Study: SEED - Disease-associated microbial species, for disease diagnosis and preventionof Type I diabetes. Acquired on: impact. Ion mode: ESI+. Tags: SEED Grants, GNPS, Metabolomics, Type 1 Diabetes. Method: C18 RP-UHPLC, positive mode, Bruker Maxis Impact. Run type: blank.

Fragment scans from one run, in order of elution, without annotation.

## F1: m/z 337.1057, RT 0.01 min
Ion m/z,Int. (%)
337.1036,18.0
312.9280,20.8
308.9073,8.8
294.9870,5.2
294.9217,14.5
277.9759,5.5
276.9744,32.9
276.9077,8.5
268.9513,9.5
260.9654,12.3
259.9627,12.1
258.9651,100.0
252.9294,5.9
250.9402,58.3
240.9531,16.1
235.9612,5.7
233.9678,18.5
232.9290,40.0
222.9433,21.0
217.0086,9.8
214.9163,19.0
204.9340,11.5
198.9962,21.9
194.9507,17.4
186.9220,9.8
180.9859,5.8
176.9417,15.7
158.9289,25.9

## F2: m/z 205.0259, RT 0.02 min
Ion m/z,Int. (%)
184.9716,7.1
181.0142,8.3
174.9864,19.3
163.0035,25.2
156.9758,3.1
153.0186,13.8
144.9934,27.6
138.9665,5.1
135.0081,22.2
120.9798,7.8
116.9974,37.4
102.9706,13.7
98.9863,48.5
84.9597,100.0
81.9602,4.0

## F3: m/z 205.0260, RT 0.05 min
Ion m/z,Int. (%)
184.9695,7.3
181.0124,8.6
174.9866,25.2
163.0039,22.7
156.9756,4.8
153.0184,8.9
144.9929,32.9
138.9927,3.9
138.9642,4.8
135.0082,28.2
120.9803,5.4
116.9975,29.7
102.9707,19.9
98.9867,62.2
85.9613,3.2
84.9599,100.0

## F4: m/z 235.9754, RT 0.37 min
Ion m/z,Int. (%)
219.9368,29.7
216.9425,93.0
198.9323,100.0
184.9720,40.9
174.9884,69.9
168.9740,34.0
156.9781,35.9
84.9631,57.5

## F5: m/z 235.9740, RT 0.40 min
Ion m/z,Int. (%)
216.9426,100.0
216.8964,13.7
198.9316,70.7
174.9819,32.0
170.9678,16.5
84.9600,13.9

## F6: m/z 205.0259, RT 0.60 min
Ion m/z,Int. (%)
184.9696,7.8
181.0164,8.1
174.9852,23.5
163.0032,19.8
156.9759,9.0
153.0206,6.2
144.9928,25.1
138.9639,3.7
135.0087,25.1
120.9820,9.8
116.9985,29.9
104.9589,3.7
102.9701,13.9
98.9869,57.9
84.9600,100.0
56.9663,3.3

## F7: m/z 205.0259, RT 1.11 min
Ion m/z,Int. (%)
184.9703,22.2
181.0142,19.0
174.9863,24.7
163.0033,26.7
156.9735,8.9
153.0176,5.7
144.9944,26.5
138.9671,5.5
135.0079,22.4
116.9971,29.5
102.9711,21.2
101.9878,5.0
98.9867,47.9
84.9599,100.0
81.9614,4.2

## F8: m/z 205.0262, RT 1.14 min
Ion m/z,Int. (%)
184.9703,8.6
181.0146,16.0
174.9863,28.3
163.0033,23.6
156.9737,7.1
153.0195,9.9
144.9928,24.9
138.9916,5.2
138.9678,3.2
135.0090,23.0
120.9789,3.5
116.9971,31.3
102.9708,21.0
101.9846,3.7
98.9870,61.5
84.9592,100.0

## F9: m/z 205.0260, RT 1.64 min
Ion m/z,Int. (%)
184.9699,9.6
181.0123,16.2
174.9878,17.3
164.0100,3.2
163.0041,19.0
156.9766,8.1
153.0220,4.4
144.9916,30.8
138.9654,5.5
135.0087,19.5
122.9697,3.9
120.9791,3.3
116.9979,31.9
116.9768,3.1
102.9700,16.9
98.9867,50.7
84.9600,100.0
56.9656,3.4

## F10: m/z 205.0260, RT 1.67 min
Ion m/z,Int. (%)
184.9698,8.1
181.0161,12.3
174.9865,15.8
163.0036,15.1
156.9762,5.8
153.0182,3.9
144.9940,27.8
140.9799,3.1
138.9646,3.8
135.0078,16.5
120.9835,3.5
116.9975,30.3
102.9700,18.4
98.9872,46.8
84.9596,100.0
84.9349,2.9

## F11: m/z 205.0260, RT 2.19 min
Ion m/z,Int. (%)
184.9684,9.0
181.0131,16.6
174.9873,16.9
163.0037,29.2
156.9761,10.1
153.0172,10.6
144.9928,22.4
138.9932,4.8
138.9646,4.3
135.0082,33.9
120.9790,7.6
120.9567,3.8
116.9983,23.4
102.9704,31.2
98.9865,57.1
84.9598,100.0
56.9662,4.8

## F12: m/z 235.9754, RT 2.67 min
Ion m/z,Int. (%)
216.9411,95.9
201.9227,26.5
198.9323,100.0
191.9454,29.6
174.9821,26.2
105.0348,33.7
102.0919,34.7
98.9881,38.5

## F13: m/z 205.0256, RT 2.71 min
Ion m/z,Int. (%)
185.9725,3.6
184.9701,6.1
181.0154,10.6
174.9856,16.8
163.0038,18.2
158.9868,3.9
156.9769,6.5
153.0187,7.5
144.9933,25.4
138.9623,4.5
135.0073,20.1
120.9809,9.1
120.9544,3.7
116.9980,21.8
102.9703,18.9
98.9877,47.8
84.9599,100.0

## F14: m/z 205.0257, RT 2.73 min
Ion m/z,Int. (%)
184.9711,5.0
181.0147,8.6
174.9848,27.3
166.9603,3.1
163.0035,27.3
156.9756,7.7
153.0190,6.5
144.9922,18.0
135.0104,25.4
116.9958,18.6
107.0480,3.6
102.9712,24.8
98.9863,33.3
84.9597,100.0

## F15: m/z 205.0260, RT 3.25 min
Ion m/z,Int. (%)
184.9712,4.5
181.0155,6.4
174.9855,9.2
163.0043,18.1
156.9752,6.8
153.0166,4.6
144.9935,30.5
138.9645,3.9
135.0089,24.2
120.9818,7.4
116.9975,33.3
102.9711,20.3
98.9863,41.8
84.9599,100.0

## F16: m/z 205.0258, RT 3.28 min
Ion m/z,Int. (%)
184.9683,9.1
181.0159,13.3
174.9847,18.0
163.0031,23.3
156.9747,8.6
153.0191,11.3
144.9939,47.4
138.9888,4.4
135.0077,25.5
116.9974,30.2
102.9709,24.8
98.9864,58.7
84.9599,100.0

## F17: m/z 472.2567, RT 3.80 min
Ion m/z,Int. (%)
472.2588,100.0
470.2614,4.8
469.2506,14.6
412.8721,5.0
388.8935,5.4
386.8941,5.2
368.8737,7.4
366.8702,6.3
308.9096,4.7
133.0875,4.8

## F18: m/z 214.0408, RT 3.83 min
Ion m/z,Int. (%)
212.0348,100.0
198.9982,27.6
198.0204,35.7
194.0256,17.5
193.0269,10.5
180.0088,14.0
174.9791,12.9
172.9738,10.3
172.0855,24.9
170.0545,86.4
161.0490,34.3
159.0528,10.8
156.0124,53.3
142.9873,24.5
133.9831,12.8
131.0607,15.6
110.0628,12.1
108.0448,90.3
93.0571,11.6
92.0491,86.4
84.9603,38.3

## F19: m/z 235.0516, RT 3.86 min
Ion m/z,Int. (%)
233.0309,6.6
231.0497,10.5
230.0458,100.0
216.9398,7.5
216.0300,14.6
215.0897,11.5
214.0854,27.0
213.0379,7.3
212.0352,68.1
202.0348,15.8
198.0211,11.5
194.9520,5.9
194.0252,13.7
193.0304,7.2
174.9820,6.0
173.0580,7.9
170.0538,79.2
163.0019,7.7
161.0493,34.1
156.0128,28.1
155.0156,8.1
140.0198,11.3
108.0686,6.8
108.0445,50.0
98.9872,12.8
93.0552,12.9
92.0501,36.3
84.9603,9.4

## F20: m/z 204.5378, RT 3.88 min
Ion m/z,Int. (%)
200.9500,7.5
198.0194,7.6
197.0103,6.7
194.0239,7.2
181.0160,18.9
180.0097,6.9
174.9888,12.2
170.0521,7.7
163.0047,31.1
156.9776,5.9
156.0142,6.5
153.0182,9.1
144.9951,24.0
138.9911,5.0
135.0080,26.5
131.0618,5.6
120.9803,8.8
116.9985,22.0
108.0441,12.2
102.9699,18.9
98.9864,62.6
92.0498,6.8
84.9597,100.0

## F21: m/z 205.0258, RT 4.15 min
Ion m/z,Int. (%)
184.9705,7.5
181.0107,5.1
174.9850,15.0
163.0047,22.4
153.0212,7.1
144.9920,27.5
135.0080,25.9
116.9980,38.2
102.9703,18.2
98.9874,52.3
84.9596,100.0

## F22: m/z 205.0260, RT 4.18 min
Ion m/z,Int. (%)
184.9698,6.5
181.0134,11.1
174.9855,13.5
163.0031,17.5
156.9750,6.6
153.0204,6.1
144.9925,25.7
138.9633,4.8
135.0086,32.1
120.9821,6.6
116.9978,34.6
102.9712,26.0
98.9868,50.5
84.9596,100.0

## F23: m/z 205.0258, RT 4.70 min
Ion m/z,Int. (%)
184.9705,8.0
181.0140,7.8
174.9875,10.9
166.9613,4.4
163.0019,30.4
156.9751,5.3
153.0188,11.2
144.9932,25.3
135.0084,17.9
116.9977,41.3
102.9707,13.1
98.9874,59.2
84.9601,100.0

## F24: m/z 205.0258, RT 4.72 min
Ion m/z,Int. (%)
184.9702,10.7
181.0154,8.6
174.9830,4.1
163.0046,25.7
156.9787,4.4
153.0201,10.6
144.9929,26.2
138.9644,4.8
135.0090,16.2
120.9804,4.8
120.9538,3.8
116.9976,36.5
102.9714,16.0
98.9870,48.2
84.9600,100.0

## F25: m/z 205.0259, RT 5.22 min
Ion m/z,Int. (%)
181.0149,9.8
163.0057,31.8
153.0197,13.0
144.9931,36.5
135.0083,11.8
120.9820,5.3
116.9969,34.4
102.9710,36.2
101.9862,5.8
98.9866,57.3
84.9606,100.0

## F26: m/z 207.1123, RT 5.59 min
Ion m/z,Int. (%)
184.9648,5.2
174.9873,15.6
163.0046,18.9
156.9745,5.5
153.0200,8.9
144.9920,22.2
138.9636,7.1
135.0073,18.9
120.9810,8.9
116.9981,22.8
102.9713,14.5
98.9873,58.6
84.9595,100.0

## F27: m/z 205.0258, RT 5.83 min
Ion m/z,Int. (%)
181.0126,5.0
174.9870,10.2
163.0034,31.5
153.0217,5.3
144.9939,44.4
135.0096,23.2
120.9830,9.1
116.9978,30.3
102.9700,11.9
98.9862,51.0
84.9602,100.0

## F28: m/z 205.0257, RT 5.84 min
Ion m/z,Int. (%)
181.0153,12.3
163.0047,26.1
153.0179,9.7
144.9935,25.4
135.0078,23.9
120.9827,8.9
116.9980,37.3
102.9699,17.7
98.9865,39.5
84.9601,100.0
81.9612,5.3

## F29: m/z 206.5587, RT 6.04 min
Ion m/z,Int. (%)
197.0093,13.2
181.0130,19.7
174.9872,15.3
163.0054,14.4
156.9737,8.0
153.0210,11.1
144.9920,15.6
138.9949,5.4
135.0073,10.6
120.9807,6.9
116.9981,36.6
105.0326,14.3
102.9690,15.0
98.9870,44.7
84.9599,100.0

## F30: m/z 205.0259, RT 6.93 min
Ion m/z,Int. (%)
181.0168,4.3
163.0046,23.4
153.0191,11.7
144.9914,18.1
138.9940,4.8
135.0079,14.0
120.9820,12.7
116.9976,18.0
102.9711,25.8
98.9867,56.0
84.9601,100.0

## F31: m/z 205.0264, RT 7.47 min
Ion m/z,Int. (%)
181.0137,13.6
163.0045,27.1
153.0201,10.5
144.9946,15.6
138.9916,5.3
135.0096,16.6
120.9825,6.8
116.9980,28.5
102.9713,20.2
98.9877,39.9
84.9596,100.0

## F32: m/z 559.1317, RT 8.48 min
Ion m/z,Int. (%)
559.1348,100.0
348.8960,6.7
308.9030,4.4
288.9230,5.7
240.9175,7.8
220.9357,5.5
90.9778,5.7

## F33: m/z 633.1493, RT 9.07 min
Ion m/z,Int. (%)
633.1496,100.0
322.8716,6.1
240.9221,5.6
226.9531,34.1
158.9640,13.3

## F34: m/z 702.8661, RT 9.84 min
Ion m/z,Int. (%)
645.0125,10.9
644.0123,26.1
430.9131,8.3
366.8687,5.2
362.9306,24.9
294.9352,5.0
226.9530,100.0
216.9261,7.0
158.9642,29.2
90.9782,6.5

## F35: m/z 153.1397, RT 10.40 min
Ion m/z,Int. (%)
153.1409,100.0
125.1081,8.3
111.0920,10.5
96.0815,5.5

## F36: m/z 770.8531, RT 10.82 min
Ion m/z,Int. (%)
430.9160,10.1
362.9293,22.7
294.9412,6.2
265.9625,3.0
256.9630,2.4
227.9547,5.0
226.9534,100.0
158.9658,17.3
120.9886,2.0
90.9766,5.7

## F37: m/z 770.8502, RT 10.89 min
Ion m/z,Int. (%)
498.9054,3.0
430.9136,13.6
362.9262,23.2
294.9411,7.2
265.9640,4.7
256.9620,3.4
226.9529,100.0
226.9055,2.7
216.9198,2.9
158.9655,14.2
90.9755,6.5

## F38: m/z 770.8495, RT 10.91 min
Ion m/z,Int. (%)
498.9025,3.1
430.9155,12.9
388.8499,2.0
363.9259,2.1
362.9273,24.1
294.9394,7.9
265.9631,4.4
227.9596,3.8
226.9526,100.0
158.9657,14.6
129.9867,2.6
90.9780,3.3

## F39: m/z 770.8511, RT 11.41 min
Ion m/z,Int. (%)
498.8975,3.0
430.9144,11.4
362.9280,20.4
294.9399,8.2
265.9631,3.2
256.9686,2.2
227.9561,2.1
226.9526,100.0
158.9665,15.6
90.9774,5.5

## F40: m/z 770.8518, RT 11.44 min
Ion m/z,Int. (%)
498.8993,3.5
430.9157,16.1
363.9328,2.5
362.9274,22.6
294.9402,7.4
265.9635,2.7
227.9549,2.8
226.9529,100.0
158.9650,13.0
90.9767,3.0

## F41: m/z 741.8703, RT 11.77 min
Ion m/z,Int. (%)
469.9275,7.2
430.9156,5.1
401.9403,13.4
362.9281,8.7
294.9433,11.4
266.9702,4.1
265.9641,100.0
227.9585,4.1
226.9527,97.8
197.9768,10.8
158.9653,16.4
129.9878,12.2
90.9762,4.5

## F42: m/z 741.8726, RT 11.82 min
Ion m/z,Int. (%)
469.9208,4.5
401.9386,13.6
362.9302,9.1
333.9488,5.1
294.9393,6.3
270.9774,5.8
267.9681,4.4
266.9689,6.3
265.9641,100.0
226.9533,92.4
197.9787,7.3
158.9650,23.1
129.9877,16.6
90.9768,7.2

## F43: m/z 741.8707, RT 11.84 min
Ion m/z,Int. (%)
469.9246,10.9
401.9382,13.4
362.9262,10.5
333.9506,4.7
270.9823,7.0
268.9637,7.0
266.9708,7.8
265.9655,93.1
226.9525,100.0
158.9653,20.2
135.0051,5.5
129.9899,30.7
90.9764,12.7

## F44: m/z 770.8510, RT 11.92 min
Ion m/z,Int. (%)
498.9054,3.1
430.9171,13.2
362.9289,19.4
294.9402,9.3
265.9626,2.4
227.9555,3.1
226.9531,100.0
158.9656,17.5
90.9767,5.2

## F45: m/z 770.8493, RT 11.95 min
Ion m/z,Int. (%)
498.8949,2.7
430.9162,14.9
362.9280,25.7
294.9427,6.3
265.9618,2.8
227.9559,4.3
226.9526,100.0
158.9654,16.7
90.9760,6.2

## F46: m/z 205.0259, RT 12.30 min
Ion m/z,Int. (%)
181.0143,8.6
170.9651,4.0
163.0038,33.7
153.0193,12.4
144.9929,30.7
138.9931,3.7
135.0090,17.2
134.9849,2.5
133.9695,2.6
132.9698,2.1
120.9815,8.0
116.9976,32.4
102.9706,24.0
101.9880,3.4
98.9866,53.3
84.9598,100.0
81.9597,3.1

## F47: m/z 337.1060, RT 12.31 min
Ion m/z,Int. (%)
337.1078,9.8
288.8923,2.2
268.9514,7.7
264.9668,2.8
254.9327,6.1
252.9442,3.5
251.9415,3.1
250.9399,100.0
240.9545,2.3
234.9261,2.3
232.9294,63.7
222.9460,26.7
218.9085,2.7
214.9187,36.8
204.9349,18.4
194.9508,21.0
186.9234,20.4
176.9394,28.1
163.0079,2.5
158.9300,41.7
144.9937,2.1
140.9166,4.1
120.9808,2.4
102.9706,2.3
84.9605,12.3

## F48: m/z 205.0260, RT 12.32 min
Ion m/z,Int. (%)
181.0144,7.5
163.0036,21.9
153.0196,7.4
144.9927,22.4
138.9938,2.8
135.0090,25.0
120.9823,7.8
116.9977,36.1
102.9706,20.4
98.9867,47.8
85.9638,2.2
84.9599,100.0
81.9604,2.2

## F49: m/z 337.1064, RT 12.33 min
Ion m/z,Int. (%)
337.1027,7.9
304.9488,2.3
286.9320,2.3
278.9070,2.1
276.9759,2.2
268.9492,12.7
258.9500,3.4
254.9339,3.8
252.9440,4.4
250.9396,100.0
240.9552,4.3
234.9324,2.8
233.9341,3.9
232.9302,68.8
222.9446,18.7
218.9128,2.5
214.9195,38.3
212.9672,2.3
204.9350,17.1
194.9495,21.3
186.9247,21.8
176.9397,24.2
170.9292,4.9
158.9293,38.7
140.9186,4.2
102.9693,3.9
84.9601,16.9
